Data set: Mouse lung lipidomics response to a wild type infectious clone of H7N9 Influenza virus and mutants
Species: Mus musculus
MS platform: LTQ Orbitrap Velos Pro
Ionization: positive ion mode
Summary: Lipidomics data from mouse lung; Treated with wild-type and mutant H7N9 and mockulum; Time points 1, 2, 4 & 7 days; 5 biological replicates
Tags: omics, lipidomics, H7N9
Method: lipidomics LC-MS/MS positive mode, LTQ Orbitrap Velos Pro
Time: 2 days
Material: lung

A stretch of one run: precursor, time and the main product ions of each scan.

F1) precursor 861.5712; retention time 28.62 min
{219.1739, 5%}
{486.1882, 5%}
{498.3301, 10%}
{524.2236, 7%}
{592.2642, 100%}
{592.9330, 3%}
{647.6980, 4%}
{648.3275, 13%}
{675.6066, 4%}
{676.6484, 14%}
{770.5754, 5%}
{774.6285, 6%}
{843.6141, 10%}

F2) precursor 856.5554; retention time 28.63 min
{104.1068, 4%}
{124.9372, 7%}
{124.9994, 6%}
{142.9477, 5%}
{184.0724, 100%}
{305.9807, 8%}
{463.2150, 6%}
{465.2327, 25%}
{485.2010, 30%}
{769.4708, 66%}

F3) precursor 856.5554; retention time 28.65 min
{184.0973, 5%}
{572.3417, 4%}
{671.5455, 25%}
{769.5496, 100%}
{770.5347, 5%}
{820.5604, 6%}
{838.6453, 35%}

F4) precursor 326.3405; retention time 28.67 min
{123.0849, 4%}
{163.1021, 9%}
{175.0242, 20%}
{183.0481, 4%}
{212.1387, 4%}
{223.2560, 3%}
{250.9359, 100%}
{263.2580, 4%}
{267.3150, 8%}
{281.1637, 40%}
{282.1602, 5%}
{284.1974, 25%}
{290.2214, 3%}
{294.3680, 10%}
{298.2944, 3%}
{308.1877, 81%}
{309.2600, 29%}

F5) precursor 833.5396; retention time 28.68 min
{107.0488, 66%}
{147.0797, 3%}
{163.1111, 100%}
{184.0724, 17%}
{213.0899, 18%}
{219.1733, 79%}
{355.0679, 5%}
{356.0696, 5%}
{380.1797, 12%}
{440.2164, 4%}
{486.2212, 28%}
{498.2217, 27%}
{546.2573, 6%}
{592.2622, 23%}
{745.4756, 4%}
{746.4744, 9%}

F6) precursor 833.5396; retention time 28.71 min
{355.0255, 7%}
{356.1224, 5%}
{486.2386, 3%}
{592.2327, 91%}
{648.2483, 100%}
{649.3728, 9%}
{703.7119, 10%}
{704.4230, 30%}
{746.6510, 7%}
{747.5422, 23%}
{815.4167, 6%}

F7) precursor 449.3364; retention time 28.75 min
{140.9227, 6%}
{289.9330, 8%}
{291.1642, 6%}
{305.3792, 5%}
{309.2980, 5%}
{313.3429, 9%}
{361.4111, 9%}
{367.0938, 5%}
{375.2569, 15%}
{377.3971, 5%}
{386.3282, 7%}
{389.2252, 16%}
{391.2594, 15%}
{392.1294, 4%}
{393.1461, 28%}
{403.2706, 10%}
{404.2265, 32%}
{407.4532, 8%}
{413.5088, 7%}
{431.3100, 100%}
{432.3442, 21%}
{433.2906, 28%}

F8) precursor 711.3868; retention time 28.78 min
{165.1223, 4%}
{455.3677, 8%}
{459.3325, 5%}
{526.3884, 6%}
{555.4720, 9%}
{565.5211, 7%}
{567.3242, 8%}
{575.0722, 5%}
{587.5959, 7%}
{590.9370, 5%}
{613.4771, 36%}
{629.6299, 4%}
{648.6086, 13%}
{651.4778, 7%}
{653.3737, 100%}
{655.4583, 6%}
{666.0532, 10%}
{666.7158, 11%}
{675.7433, 6%}
{690.7355, 8%}
{693.5127, 50%}
{694.5554, 4%}

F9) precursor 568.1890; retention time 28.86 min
{297.1436, 4%}
{371.0798, 39%}
{427.3592, 4%}
{447.6635, 4%}
{450.4087, 4%}
{461.9842, 3%}
{481.2149, 8%}
{487.5855, 5%}
{505.4665, 26%}
{508.3759, 4%}
{510.4960, 4%}
{518.5759, 7%}
{519.2111, 100%}
{523.3209, 62%}
{532.5656, 4%}
{550.3694, 17%}
{551.4924, 8%}
{559.5285, 4%}

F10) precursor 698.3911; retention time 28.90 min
{221.0601, 13%}
{252.1379, 13%}
{295.1639, 13%}
{335.2652, 21%}
{369.1351, 18%}
{414.3170, 9%}
{438.3520, 7%}
{459.5052, 9%}
{495.6900, 8%}
{510.4041, 8%}
{513.3243, 16%}
{557.5548, 100%}
{558.3745, 7%}
{565.5110, 7%}
{574.5729, 12%}
{600.6085, 44%}
{611.4274, 12%}
{635.6358, 20%}
{638.5867, 12%}
{653.4436, 40%}
{680.6698, 58%}
{681.9167, 21%}

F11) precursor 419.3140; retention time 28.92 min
{127.0239, 70%}
{149.0080, 12%}
{265.2744, 9%}
{275.0448, 100%}
{279.2808, 3%}
{289.1327, 5%}
{293.2202, 36%}
{321.1375, 6%}
{331.1442, 4%}
{343.3167, 4%}
{345.0999, 6%}
{349.3198, 4%}
{356.2172, 5%}
{359.2263, 9%}
{361.4254, 4%}
{363.3300, 8%}
{374.3294, 10%}
{377.1813, 3%}
{383.1569, 4%}
{401.3714, 33%}

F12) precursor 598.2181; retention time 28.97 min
{371.0860, 11%}
{372.0919, 10%}
{373.0854, 32%}
{505.0975, 8%}
{520.2922, 10%}
{521.1412, 100%}

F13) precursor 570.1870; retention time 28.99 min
{371.0539, 6%}
{372.1165, 8%}
{373.0801, 24%}
{385.4209, 4%}
{507.4383, 5%}
{521.0898, 100%}
{524.6487, 3%}
{552.4460, 10%}
{553.3844, 6%}

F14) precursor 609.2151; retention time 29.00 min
{267.2581, 14%}
{313.2980, 11%}
{329.2077, 13%}
{363.3006, 9%}
{441.4577, 11%}
{449.5264, 11%}
{509.4433, 11%}
{510.4578, 11%}
{511.4607, 12%}
{516.4720, 11%}
{545.5283, 13%}
{546.5992, 14%}
{551.3850, 19%}
{552.4446, 18%}
{563.5867, 25%}
{564.4555, 24%}
{565.6438, 11%}
{566.3897, 10%}
{572.7004, 12%}
{590.5496, 41%}
{591.5087, 100%}
{592.3133, 39%}

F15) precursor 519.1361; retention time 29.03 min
{91.0357, 4%}
{96.9568, 6%}
{100.1120, 9%}
{142.0464, 6%}
{149.0442, 66%}
{167.0545, 15%}
{173.8108, 5%}
{209.0690, 5%}
{225.0122, 5%}
{225.0394, 7%}
{234.0500, 8%}
{260.7524, 5%}
{281.0500, 71%}
{299.0604, 100%}
{326.9636, 7%}
{337.3742, 6%}
{341.0161, 6%}
{344.9761, 35%}
{415.0359, 23%}
{478.8179, 5%}

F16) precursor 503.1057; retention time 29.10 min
{147.0650, 4%}
{149.0442, 100%}
{167.0547, 24%}
{221.0833, 20%}
{239.0940, 11%}
{281.0500, 58%}
{299.0606, 81%}
{326.9642, 11%}
{341.0166, 13%}
{344.9749, 48%}
{359.0272, 18%}
{415.0349, 39%}

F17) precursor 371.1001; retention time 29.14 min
{128.9733, 4%}
{147.0432, 4%}
{195.0389, 3%}
{241.1310, 5%}
{259.1685, 15%}
{329.0332, 13%}
{353.2184, 4%}
{355.0719, 100%}
{355.7866, 6%}

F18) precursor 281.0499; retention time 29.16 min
{97.1020, 4%}
{109.0869, 3%}
{137.1157, 3%}
{189.1009, 4%}
{191.1640, 4%}
{193.1226, 8%}
{207.1428, 4%}
{209.1194, 3%}
{217.2057, 3%}
{221.1573, 10%}
{223.1585, 6%}
{225.1392, 8%}
{235.2359, 13%}
{237.0944, 6%}
{239.1286, 7%}
{245.2048, 17%}
{253.2686, 5%}
{262.1966, 8%}
{263.1752, 100%}
{264.2304, 7%}

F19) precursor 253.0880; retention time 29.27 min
{123.1174, 4%}
{125.0365, 3%}
{141.1665, 3%}
{151.0553, 5%}
{167.1023, 3%}
{169.0049, 6%}
{175.1415, 4%}
{177.1415, 4%}
{193.0036, 11%}
{194.9573, 57%}
{196.0463, 3%}
{197.1278, 10%}
{207.1824, 11%}
{210.2217, 3%}
{211.0044, 68%}
{217.1192, 22%}
{225.1517, 10%}
{235.1412, 100%}
{235.7868, 4%}

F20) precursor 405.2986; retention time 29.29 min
{99.0593, 37%}
{113.0956, 43%}
{127.0177, 52%}
{141.0375, 40%}
{148.9268, 19%}
{233.0475, 13%}
{246.9973, 100%}
{261.0817, 53%}
{265.0902, 37%}
{274.2870, 9%}
{275.0986, 89%}
{279.2069, 15%}
{289.0759, 44%}
{293.0878, 12%}
{303.2861, 7%}
{307.1091, 19%}
{342.2459, 8%}
{345.1465, 7%}
{347.2090, 7%}
{369.2188, 7%}
{387.2157, 39%}
{388.2539, 11%}

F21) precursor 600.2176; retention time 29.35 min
{372.0655, 3%}
{373.0370, 16%}
{374.0973, 7%}
{375.0421, 16%}
{507.0179, 7%}
{522.3241, 15%}
{523.1253, 100%}
{524.2367, 3%}
{537.5255, 4%}
{582.4916, 7%}
{583.4584, 5%}

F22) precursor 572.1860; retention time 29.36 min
{241.2104, 9%}
{371.9255, 10%}
{373.0530, 15%}
{374.1378, 7%}
{375.2361, 22%}
{387.2448, 12%}
{433.1555, 5%}
{455.7027, 5%}
{463.3687, 5%}
{467.3214, 8%}
{491.3914, 5%}
{498.3212, 6%}
{507.0381, 6%}
{509.2051, 9%}
{522.2638, 7%}
{523.1295, 100%}
{527.3278, 19%}
{536.0443, 7%}
{553.6537, 7%}
{554.3712, 42%}
{555.4250, 28%}
{563.2908, 6%}

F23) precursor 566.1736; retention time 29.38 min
{104.1068, 47%}
{148.0923, 5%}
{149.1672, 6%}
{184.0724, 100%}
{204.2374, 6%}
{211.9940, 6%}
{262.1432, 5%}
{343.8854, 5%}
{344.2828, 7%}
{358.1275, 5%}
{379.0734, 6%}
{379.9948, 5%}
{498.9471, 6%}

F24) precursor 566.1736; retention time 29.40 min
{184.0927, 25%}
{281.1983, 12%}
{297.1416, 7%}
{299.1071, 11%}
{371.1126, 12%}
{372.0804, 16%}
{419.4752, 5%}
{425.2947, 9%}
{460.2513, 5%}
{468.6927, 7%}
{481.2663, 5%}
{492.4615, 5%}
{503.4754, 21%}
{506.3882, 13%}
{507.7040, 8%}
{508.4954, 5%}
{521.1829, 81%}
{530.4081, 7%}
{546.7072, 5%}
{547.8383, 18%}
{548.4668, 100%}
{549.5134, 9%}

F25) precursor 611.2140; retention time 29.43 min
{149.0437, 20%}
{221.0829, 28%}
{222.0842, 15%}
{225.0422, 4%}
{239.0930, 10%}
{240.0953, 6%}
{266.9957, 4%}
{281.0488, 11%}
{282.0487, 8%}
{285.0082, 32%}
{286.0083, 19%}
{299.0605, 16%}
{300.0608, 10%}
{355.0682, 64%}
{356.0687, 100%}
{400.9840, 4%}
{401.9835, 7%}
{416.0361, 5%}
{419.9923, 6%}

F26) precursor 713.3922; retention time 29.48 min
{348.1281, 10%}
{349.3878, 7%}
{370.4067, 8%}
{464.1914, 7%}
{496.4728, 14%}
{505.6925, 6%}
{510.3145, 6%}
{528.5162, 8%}
{572.5571, 12%}
{583.3317, 7%}
{589.5176, 9%}
{615.7211, 45%}
{626.3030, 7%}
{628.4308, 18%}
{637.4705, 10%}
{649.7123, 8%}
{653.5822, 21%}
{654.4094, 14%}
{655.3931, 100%}
{657.4508, 11%}
{668.3000, 23%}
{695.4550, 55%}

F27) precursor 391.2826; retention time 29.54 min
{113.0581, 28%}
{148.9309, 100%}
{166.9449, 19%}
{233.0655, 3%}
{247.0261, 6%}
{260.9923, 24%}
{275.1077, 6%}
{279.1056, 90%}
{373.3523, 4%}

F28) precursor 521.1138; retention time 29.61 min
{207.0683, 6%}
{223.0493, 41%}
{281.0248, 100%}
{282.0304, 15%}
{283.1883, 14%}
{297.1245, 23%}
{298.8738, 35%}
{341.1652, 5%}
{433.3962, 5%}
{457.4146, 5%}
{458.2322, 5%}
{460.4756, 7%}
{461.4201, 9%}
{463.3394, 12%}
{475.2413, 22%}
{476.3976, 15%}
{484.7246, 10%}
{502.4503, 65%}
{503.2971, 97%}
{504.2969, 12%}
{505.1618, 54%}
{512.8464, 8%}

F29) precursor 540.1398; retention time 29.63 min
{281.2382, 10%}
{282.0529, 4%}
{283.1300, 15%}
{284.1220, 5%}
{327.2744, 4%}
{340.3685, 5%}
{355.3487, 5%}
{426.3489, 6%}
{435.4841, 7%}
{459.3687, 13%}
{477.4037, 40%}
{478.1860, 5%}
{479.2749, 14%}
{480.9084, 8%}
{482.4961, 8%}
{495.4534, 51%}
{496.3261, 5%}
{507.1072, 37%}
{521.4950, 17%}
{522.5650, 84%}
{523.2726, 100%}
{524.0230, 5%}

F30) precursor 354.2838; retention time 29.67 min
{103.0908, 100%}
{175.0688, 77%}
{267.0083, 8%}
{309.2758, 4%}
{336.2490, 8%}
{337.2228, 37%}
